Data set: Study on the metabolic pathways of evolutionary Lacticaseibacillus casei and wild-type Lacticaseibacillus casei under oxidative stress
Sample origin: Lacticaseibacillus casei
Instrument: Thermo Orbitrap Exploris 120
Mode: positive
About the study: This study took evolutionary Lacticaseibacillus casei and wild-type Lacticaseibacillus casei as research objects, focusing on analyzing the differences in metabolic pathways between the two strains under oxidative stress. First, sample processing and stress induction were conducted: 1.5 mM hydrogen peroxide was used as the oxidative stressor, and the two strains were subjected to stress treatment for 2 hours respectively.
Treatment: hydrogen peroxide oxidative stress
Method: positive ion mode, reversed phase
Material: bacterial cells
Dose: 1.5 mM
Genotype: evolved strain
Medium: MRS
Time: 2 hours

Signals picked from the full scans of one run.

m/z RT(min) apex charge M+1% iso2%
486.291 3.57 9.1e6 1 27 7
592.782 3.57 3.0e6 2 57 -
277.155 3.57 2.2e6 - - -
160.097 3.57 1.8e6 - - -
374.228 3.57 1.1e7 1 21 -
231.170 3.57 7.1e6 1 11 -
469.264 3.57 4.0e6 1 28 -
541.262 3.57 3.7e6 1 28 -
393.212 3.57 2.8e6 1 26 -
776.346 3.57 2.6e6 1 50 -
437.239 3.57 1.8e6 - - -
664.375 3.57 1.7e6 - - -
773.915 3.58 4.1e6 2 85 -
621.334 3.58 2.0e6 - - -
686.400 3.58 2.0e6 1 50 -
440.250 3.58 1.7e6 - - -
669.849 3.58 1.1e7 2 71 -
118.086 3.58 5.2e6 - - -
624.379 3.58 1.9e6 1 38 -
527.319 3.58 1.8e6 - - -
657.252 3.59 1.0e7 1 37 11
183.092 3.59 4.5e6 - - -
419.229 3.59 4.0e6 - - -
482.297 3.59 3.1e6 1 22 -
773.383 3.59 2.3e6 - - -
493.229 3.59 2.1e6 - - -
372.220 3.60 1.8e6 - - -
474.327 3.60 6.4e6 1 26 -
686.865 3.60 2.1e6 - - -
463.182 3.60 1.9e6 - - -
429.269 3.60 1.3e7 1 21 -
366.700 3.60 1.0e7 2 39 -
732.393 3.60 9.2e6 1 43 11
118.086 3.60 5.7e6 - - -
480.245 3.60 3.3e6 1 22 -
490.266 3.60 3.3e6 - - -
338.213 3.60 3.2e6 2 41 -
451.251 3.60 2.6e6 1 32 -
636.316 3.60 2.0e6 2 58 -
838.446 3.61 5.7e6 1 42 19
413.238 3.61 2.5e6 2 45 -
393.224 3.61 5.9e6 1 16 -
572.287 3.61 4.8e6 1 25 -
340.187 3.61 4.0e6 - - -
585.288 3.61 3.2e6 1 36 -
605.293 3.61 2.2e6 - - -
70.150 3.61 2.0e6 - - -
301.129 3.61 1.8e6 - - -
530.317 3.62 1.3e7 1 24 -
344.254 3.62 1.2e7 1 22 -
72.042 3.62 8.3e6 - - -
513.290 3.62 7.0e6 - - -
738.404 3.62 3.7e6 1 39 -
364.223 3.62 3.4e6 1 22 -
72.154 3.62 3.1e6 - - -
535.273 3.62 1.9e6 1 34 -
316.180 3.63 1.3e7 2 32 -
70.151 3.63 4.3e6 - - -
324.694 3.63 3.0e6 2 37 -
572.789 3.63 2.8e6 2 42 -
343.139 3.63 2.1e6 2 44 -
669.308 3.63 1.7e6 - - -
344.140 3.63 1.7e6 - - -
160.097 3.63 7.1e6 - - -
435.251 3.63 4.8e6 2 49 -
360.213 3.63 2.1e6 - - -
132.102 3.64 4.8e6 - - -
504.789 3.64 4.6e6 2 71 -
568.765 3.64 3.6e6 2 53 -
483.287 3.64 3.0e6 2 57 -
885.964 3.64 2.8e6 - - -
114.091 3.64 2.2e6 - - -
357.214 3.64 7.3e6 2 46 -
174.112 3.64 3.3e6 - - -
495.278 3.64 3.1e6 - - -
603.314 3.64 3.0e6 1 35 -
366.202 3.64 2.6e6 - - -
76.933 3.64 1.9e6 - - -
617.331 3.64 1.9e6 1 51 -
296.183 3.65 1.2e7 2 41 -
518.353 3.65 7.0e6 1 28 -
629.314 3.65 2.9e6 1 38 -
323.142 3.65 2.4e6 2 32 -
322.638 3.65 2.2e6 1 35 -
70.713 3.65 2.1e6 - - -
324.143 3.65 2.1e6 - - -
524.344 3.65 1.8e6 - - -
553.334 3.65 1.3e7 1 30 8
465.777 3.65 4.4e6 2 36 -
885.463 3.65 2.9e6 - - -
318.181 3.65 2.3e6 1 22 -
77.046 3.65 1.9e6 - - -
457.264 3.66 9.4e6 2 46 -
621.335 3.66 7.5e6 2 66 -
349.184 3.66 5.5e6 2 25 -
753.925 3.66 3.9e6 - - -
75.042 3.66 3.6e6 - - -
413.276 3.66 2.3e6 1 30 -
930.548 3.66 2.2e6 1 41 -
620.292 3.66 2.1e6 - - -
350.207 3.66 2.1e6 - - -
232.118 3.66 1.9e6 - - -
557.317 3.66 9.5e6 1 32 -
76.934 3.66 9.3e6 - - -
336.192 3.66 8.1e6 1 19 -
118.086 3.66 5.5e6 - - -
357.698 3.66 5.0e6 2 35 -
659.340 3.66 4.9e6 1 33 12
618.260 3.66 3.0e6 1 46 -
365.152 3.66 2.5e6 2 27 -
579.299 3.66 2.1e6 1 22 -
602.375 3.66 1.9e6 - - -
209.128 3.66 1.9e6 - - -
415.710 3.66 1.8e6 2 47 -
366.153 3.66 1.8e6 - - -
501.269 3.66 1.8e6 - - -
355.220 3.67 1.2e7 2 32 -
752.922 3.67 1.1e7 2 84 -
330.173 3.67 2.5e6 2 36 -
364.649 3.67 2.2e6 1 31 -
394.197 3.67 5.1e6 1 19 -
70.598 3.67 3.3e6 - - -
72.602 3.67 3.2e6 - - -
974.574 3.67 2.3e6 1 54 -
474.792 3.67 1.7e6 - - -
111.020 3.67 6.9e6 - - -
496.304 3.67 6.7e6 2 41 -
877.464 3.67 4.1e6 2 94 -
902.462 3.67 2.6e6 1 59 -
601.314 3.67 2.5e6 2 58 -
81.826 3.67 2.4e6 - - -
344.651 3.67 2.0e6 - - -
72.490 3.68 1.3e7 - - -
487.790 3.68 7.9e6 2 47 -
329.187 3.68 5.4e6 2 35 -
337.700 3.68 4.2e6 - - -
72.602 3.68 4.1e6 - - -
453.344 3.68 3.5e6 1 35 -
451.734 3.68 3.2e6 2 51 -
313.154 3.68 3.1e6 - - -
335.222 3.68 3.0e6 - - -
673.341 3.68 2.7e6 1 32 -
433.244 3.68 3.3e6 1 29 -
535.304 3.68 2.1e6 - - -
764.465 3.69 1.2e7 1 40 11
741.388 3.69 1.1e7 1 31 12
562.379 3.69 8.0e6 1 27 -
371.197 3.69 7.2e6 2 38 -
81.826 3.69 6.3e6 - - -
391.249 3.69 5.9e6 2 53 -
439.291 3.69 5.9e6 1 27 -
382.735 3.69 5.3e6 2 40 -
539.303 3.69 4.0e6 - - -
460.734 3.69 3.6e6 2 68 -
387.166 3.69 2.8e6 - - -
388.167 3.69 2.7e6 - - -
386.662 3.69 2.6e6 - - -
81.938 3.69 2.0e6 - - -
646.401 3.69 2.0e6 - - -
79.934 3.69 1.8e6 - - -
518.318 3.69 1.2e7 2 52 -
601.343 3.69 1.0e7 1 32 -
509.804 3.70 1.1e7 2 51 -
174.112 3.70 5.9e6 - - -
623.325 3.70 2.5e6 - - -
86.096 3.70 1.8e6 - - -
376.223 3.70 1.0e7 - - -
689.435 3.70 3.9e6 - - -
342.202 3.70 3.3e6 - - -
441.307 3.70 2.5e6 - - -
520.795 3.70 2.0e6 2 52 -
385.267 3.70 2.0e6 2 66 -
715.387 3.70 1.7e6 1 54 -
701.393 3.71 1.3e7 1 31 10
505.302 3.71 1.2e7 1 27 6
751.366 3.71 1.1e7 1 46 17
359.713 3.71 1.0e7 - - -
77.382 3.71 8.1e6 - - -
362.738 3.71 7.8e6 2 42 -
351.200 3.71 7.5e6 2 30 -
86.718 3.71 3.0e6 - - -
631.818 3.71 2.7e6 2 86 -
77.494 3.71 2.6e6 - - -
442.259 3.71 2.6e6 2 48 -
75.490 3.71 2.1e6 - - -
367.168 3.71 1.8e6 - - -
785.414 3.71 8.4e6 1 43 -
376.187 3.71 6.4e6 2 51 -
371.251 3.71 2.6e6 2 39 -
557.818 3.71 1.7e6 - - -
401.724 3.72 1.1e7 2 36 -
413.262 3.72 1.0e7 2 39 -
393.211 3.72 8.3e6 2 32 -
404.749 3.72 7.8e6 2 41 -
808.491 3.72 7.7e6 1 39 14
606.406 3.72 6.8e6 1 29 -
378.238 3.72 4.9e6 - - -
583.329 3.72 3.7e6 1 31 -
358.270 3.72 3.7e6 - - -
383.246 3.72 3.3e6 2 54 -
409.178 3.72 2.8e6 - - -
427.277 3.72 2.6e6 - - -
408.675 3.72 1.9e6 - - -
368.169 3.72 1.8e6 - - -
410.180 3.72 1.8e6 - - -
645.369 3.72 1.0e7 1 36 10
316.129 3.72 4.8e6 1 25 -
542.808 3.72 3.5e6 - - -
374.171 3.72 2.8e6 - - -
690.431 3.72 2.4e6 - - -
464.273 3.73 4.5e6 2 58 -
489.784 3.73 3.7e6 2 39 -
667.351 3.73 2.3e6 - - -
323.188 3.73 2.1e6 - - -
175.087 3.73 1.7e6 - - -
381.726 3.73 1.3e7 - - -
687.333 3.73 1.3e7 2 80 -
745.419 3.73 7.6e6 1 38 -
407.280 3.73 2.7e6 2 48 -
84.268 3.73 1.9e6 - - -
460.311 3.73 1.8e6 - - -
768.496 3.74 1.1e7 1 44 14
384.751 3.74 9.5e6 2 42 -
373.213 3.74 7.9e6 2 39 -
564.821 3.74 5.4e6 2 51 -
82.274 3.74 4.2e6 - - -
431.191 3.74 2.2e6 - - -
395.743 3.74 2.1e6 2 40 -
572.275 3.74 1.9e6 2 49 -
389.182 3.74 1.9e6 - - -
573.277 3.74 1.8e6 2 56 -
807.458 3.74 1.3e7 1 36 -
627.351 3.74 9.7e6 1 33 -
426.762 3.74 7.5e6 2 33 -
415.223 3.74 7.5e6 2 44 -
407.731 3.74 6.9e6 2 55 -
829.440 3.74 6.0e6 - - -
852.518 3.74 4.3e6 1 43 -
204.123 3.74 3.4e6 - - -
556.307 3.74 2.7e6 2 75 -
91.610 3.74 1.9e6 - - -
814.456 3.74 1.7e6 - - -
472.785 3.74 1.7e6 - - -
423.737 3.74 1.2e7 2 40 -
486.285 3.74 8.5e6 2 52 -
314.179 3.74 3.3e6 2 32 -
494.798 3.74 3.3e6 2 47 -
578.822 3.74 2.9e6 2 104 -
449.291 3.74 2.1e6 - - -
430.689 3.74 1.9e6 - - -
303.191 3.74 1.9e6 - - -
586.834 3.75 7.1e6 2 70 -
650.432 3.75 5.0e6 1 35 -
245.186 3.75 3.8e6 - - -
594.286 3.75 2.7e6 2 59 -
353.714 3.75 2.4e6 - - -
593.785 3.75 2.2e6 - - -
767.464 3.75 1.1e7 1 27 -
689.395 3.75 8.6e6 1 30 -
87.166 3.75 2.3e6 - - -
595.290 3.75 2.2e6 2 66 -
429.293 3.75 2.2e6 - - -
692.350 3.75 2.1e6 - - -
711.377 3.75 1.8e6 - - -
579.830 3.75 1.8e6 - - -
457.288 3.76 1.3e7 2 50 -
403.739 3.76 1.1e7 - - -
406.764 3.76 9.5e6 2 41 -
345.201 3.76 9.1e6 2 35 -
812.522 3.76 7.9e6 1 40 -
448.775 3.76 6.8e6 2 35 -
851.485 3.76 6.5e6 1 30 -
395.226 3.76 6.2e6 2 43 -
789.445 3.76 3.9e6 1 54 -
318.673 3.76 3.9e6 2 36 -
616.301 3.76 3.4e6 - - -
496.277 3.76 3.3e6 1 40 -
609.852 3.76 2.8e6 - - -
615.799 3.76 2.8e6 - - -
896.544 3.76 2.7e6 - - -
586.308 3.76 1.7e6 2 56 -
508.298 3.76 1.2e7 2 55 -
445.750 3.76 1.0e7 2 41 -
437.237 3.76 5.4e6 2 43 -
516.812 3.76 4.9e6 2 49 -
525.325 3.76 4.0e6 2 57 -
578.321 3.76 3.3e6 - - -
617.303 3.76 2.8e6 2 69 -
873.466 3.76 2.7e6 1 45 -
608.847 3.77 9.1e6 2 61 -
194.081 3.77 6.0e6 - - -
504.338 3.77 2.8e6 - - -
325.204 3.77 1.0e7 2 33 -
600.333 3.77 5.3e6 2 54 -
444.777 3.77 2.4e6 - - -
209.128 3.77 2.2e6 - - -
539.827 3.77 1.8e6 - - -
653.339 3.77 1.7e6 - - -
750.448 3.78 1.2e7 1 43 -
649.402 3.78 9.2e6 - - -
538.825 3.78 7.4e6 2 46 -
425.753 3.78 7.0e6 - - -
375.728 3.78 6.7e6 2 38 -
428.778 3.78 5.7e6 2 56 -
470.788 3.78 5.2e6 - - -
811.489 3.78 5.2e6 - - -
622.349 3.78 4.8e6 2 69 -
473.276 3.78 4.5e6 - - -
694.459 3.78 4.5e6 1 28 -
733.422 3.78 4.5e6 1 35 -
639.316 3.78 3.9e6 2 53 -
671.382 3.78 3.8e6 - - -
417.239 3.78 3.7e6 2 57 -
333.717 3.78 3.7e6 2 31 -
856.549 3.78 3.4e6 1 44 -
265.097 3.78 2.2e6 - - -
702.419 3.78 1.8e6 - - -
437.291 3.78 1.3e7 2 48 -
630.860 3.78 1.2e7 2 74 -
479.302 3.78 1.0e7 2 45 -
467.763 3.78 7.3e6 2 47 -
547.337 3.78 6.8e6 2 49 -
459.250 3.78 3.7e6 2 39 -
895.511 3.78 3.5e6 - - -
637.812 3.78 3.2e6 2 100 -
70.430 3.78 2.5e6 - - -
833.472 3.78 2.4e6 1 60 -
940.571 3.78 2.2e6 - - -
630.330 3.78 1.7e6 - - -
70.375 3.79 6.1e6 - - -
652.873 3.79 1.3e7 2 66 -
514.290 3.79 2.9e6 - - -
659.826 3.79 2.6e6 2 112 -
560.838 3.80 9.5e6 2 59 -
501.316 3.80 6.5e6 2 57 -
644.357 3.80 5.5e6 2 56 -
450.791 3.80 4.5e6 - - -
70.430 3.80 4.2e6 - - -
72.266 3.80 3.4e6 - - -
71.321 3.80 3.0e6 - - -
738.485 3.80 2.5e6 - - -
481.262 3.80 2.2e6 - - -
71.376 3.80 2.1e6 - - -
855.516 3.80 2.0e6 - - -
676.388 3.80 2.0e6 - - -
72.322 3.80 2.0e6 - - -
279.170 3.80 1.8e6 - - -
347.217 3.80 1.3e7 2 37 -
872.542 3.80 1.2e7 1 39 16
569.351 3.80 1.1e7 2 42 -
459.304 3.80 9.5e6 2 52 -
397.741 3.80 7.2e6 2 25 -
794.474 3.80 7.1e6 1 38 -
693.428 3.80 4.2e6 - - -
489.777 3.80 4.0e6 2 59 -
364.243 3.80 3.8e6 2 41 -
430.243 3.80 3.6e6 - - -
439.253 3.80 2.9e6 - - -
661.329 3.80 2.8e6 2 62 -
73.766 3.80 2.8e6 - - -
548.364 3.80 2.6e6 - - -
900.573 3.80 2.5e6 - - -
311.139 3.80 2.3e6 - - -
355.730 3.81 8.6e6 2 31 -
956.564 3.81 6.7e6 1 54 -
447.766 3.81 4.1e6 - - -
777.448 3.81 2.3e6 - - -
674.886 3.81 1.2e7 2 72 -
821.440 3.81 1.2e7 1 46 13
72.820 3.81 6.5e6 - - -
72.876 3.81 4.5e6 - - -
74.712 3.81 3.7e6 - - -
683.342 3.81 2.7e6 2 77 -
570.354 3.81 2.0e6 - - -
73.822 3.81 2.0e6 - - -
591.364 3.81 1.2e7 2 61 -
75.266 3.81 5.8e6 - - -
666.373 3.81 5.4e6 2 78 -
681.838 3.81 3.2e6 2 93 -
74.768 3.81 2.6e6 - - -
763.898 3.81 2.3e6 2 89 -
665.901 3.81 2.3e6 - - -
593.842 3.81 2.0e6 - - -
514.815 3.81 1.9e6 - - -
696.900 3.82 1.3e7 2 76 -
582.851 3.82 1.2e7 2 57 -
377.743 3.82 8.7e6 2 42 -
481.318 3.82 6.0e6 2 48 -
916.568 3.82 4.8e6 1 49 -
208.097 3.82 4.4e6 - - -
523.328 3.82 3.7e6 2 52 -
511.789 3.82 3.3e6 2 55 -
213.160 3.82 2.9e6 - - -
76.212 3.82 2.8e6 - - -
711.408 3.82 2.5e6 2 57 -
77.214 3.82 2.5e6 - - -
457.608 3.82 2.4e6 3 76 -
472.804 3.82 2.3e6 - - -
75.378 3.82 1.8e6 - - -
369.230 3.82 1.2e7 2 41 -
